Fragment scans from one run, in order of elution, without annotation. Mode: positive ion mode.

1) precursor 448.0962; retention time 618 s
286.086	5;
312.091	8;
345.070	100;
373.064	22;
448.096	38

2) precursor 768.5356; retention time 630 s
376.259	100;
393.285	36;
398.241	54;
404.238	2;
582.857	4

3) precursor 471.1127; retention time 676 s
103.054	2;
131.049	3;
189.139	2;
251.027	6;
368.085	100;
396.080	11;
469.306	8;
471.112	30

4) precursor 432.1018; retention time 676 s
270.092	5;
296.094	6;
329.074	100;
357.069	18;
432.101	34

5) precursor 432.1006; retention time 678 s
270.092	5;
296.094	7;
329.074	100;
357.069	18;
432.100	32

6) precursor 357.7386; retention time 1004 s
81.069	4;
98.984	10;
109.065	10;
121.064	7;
165.127	13;
254.248	13;
287.228	100;
289.216	12

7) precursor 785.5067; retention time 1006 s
184.073	5;
218.154	100;
220.169	70;
274.180	18;
276.197	8;
302.211	45;
320.222	43;
612.461	13;
753.480	75

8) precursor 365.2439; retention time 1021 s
71.085	2;
85.065	4;
94.065	13;
95.086	3;
142.026	26;
220.169	100;
234.185	18;
254.249	12;
294.735	53;
322.238	5

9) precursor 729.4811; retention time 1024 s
81.069	1;
95.085	3;
109.101	2;
184.073	3;
220.169	100;
254.248	2;
276.195	6;
289.216	7;
304.226	10;
322.237	12;
345.241	3;
360.253	1;
378.263	3;
575.502	3;
588.462	13;
729.479	33

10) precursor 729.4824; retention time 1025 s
81.069	2;
85.101	1;
95.085	4;
109.100	2;
123.116	1;
137.132	1;
184.073	3;
220.169	100;
261.220	2;
276.195	7;
289.215	15;
299.257	1;
304.227	11;
322.237	13;
345.242	7;
378.262	3;
575.503	3;
588.463	16;
729.480	37

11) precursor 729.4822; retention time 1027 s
81.069	3;
85.101	2;
95.085	5;
97.101	3;
109.101	4;
123.117	3;
137.132	2;
165.127	4;
184.073	4;
191.143	3;
220.169	100;
261.221	3;
268.263	4;
276.195	6;
289.216	32;
299.256	3;
304.227	12;
322.237	11;
327.232	3;
345.242	16;
363.253	1;
378.263	3;
575.503	4;
587.466	23;
729.482	44

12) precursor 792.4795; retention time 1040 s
120.965	5;
220.169	8;
348.254	11;
413.206	5;
524.239	12;
640.493	16;
662.475	20;
760.452	18;
792.477	100

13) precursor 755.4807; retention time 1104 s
86.096	4;
184.073	100;
195.003	13;
304.228	1;
322.236	2;
755.483	7

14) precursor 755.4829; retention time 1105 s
86.096	4;
184.073	100;
220.170	14;
304.228	1;
755.482	8

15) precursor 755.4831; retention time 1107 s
86.096	5;
184.073	100;
195.004	16;
322.238	3;
755.484	8

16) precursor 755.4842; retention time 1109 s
86.097	3;
184.073	100;
195.003	17;
322.238	2;
755.485	8

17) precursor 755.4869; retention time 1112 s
86.096	4;
184.073	100;
195.002	13;
755.481	6

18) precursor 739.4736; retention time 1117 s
95.085	14;
121.101	10;
348.253	24;
640.495	100

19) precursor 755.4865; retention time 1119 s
86.096	3;
184.073	100;
195.003	11;
322.237	1;
755.484	6

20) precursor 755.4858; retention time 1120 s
86.096	4;
125.000	4;
184.073	100;
195.003	10;
755.484	5

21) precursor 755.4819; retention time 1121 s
86.096	4;
124.999	3;
184.073	100;
195.003	11;
755.485	7

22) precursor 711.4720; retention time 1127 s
95.086	5;
109.101	3;
121.101	4;
125.000	9;
220.169	7;
276.196	4;
285.243	4;
347.269	21;
427.236	72;
445.246	14;
501.271	19;
711.470	100

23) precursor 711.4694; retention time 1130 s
81.069	3;
95.086	5;
121.101	3;
125.000	9;
220.169	7;
258.221	3;
276.196	3;
285.243	4;
304.226	5;
347.269	26;
427.236	78;
445.246	14;
501.273	20;
711.471	100

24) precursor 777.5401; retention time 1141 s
95.085	4;
109.101	4;
136.075	100;
603.534	21;
777.540	28

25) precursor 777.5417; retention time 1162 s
91.054	3;
136.075	100;
196.096	15;
359.160	7;
777.539	26

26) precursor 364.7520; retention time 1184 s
81.070	4;
94.065	17;
233.201	27;
254.247	13;
276.195	5;
294.243	100;
321.254	32

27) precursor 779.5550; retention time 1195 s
91.054	3;
136.075	100;
196.097	17;
299.138	3;
779.554	27

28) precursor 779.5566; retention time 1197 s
91.054	3;
136.075	100;
196.097	17;
299.138	3;
359.161	10;
779.556	31

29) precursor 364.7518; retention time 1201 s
71.086	3;
94.065	16;
233.201	35;
254.249	12;
294.242	100;
321.253	37

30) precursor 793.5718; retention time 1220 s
136.075	100;
196.097	17;
299.139	4;
359.160	9;
793.571	31

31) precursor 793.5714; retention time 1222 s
91.054	4;
136.076	100;
196.097	16;
793.571	30

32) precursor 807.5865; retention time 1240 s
91.054	4;
119.048	3;
136.075	100;
196.096	14;
807.587	26

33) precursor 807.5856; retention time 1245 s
91.053	3;
118.087	3;
136.075	100;
196.097	17;
807.585	31

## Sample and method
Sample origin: Alteromonas
Instrument: impact II
Medium: agar
Strain: Cnat-3-28
Extract: Lyophilized
Study: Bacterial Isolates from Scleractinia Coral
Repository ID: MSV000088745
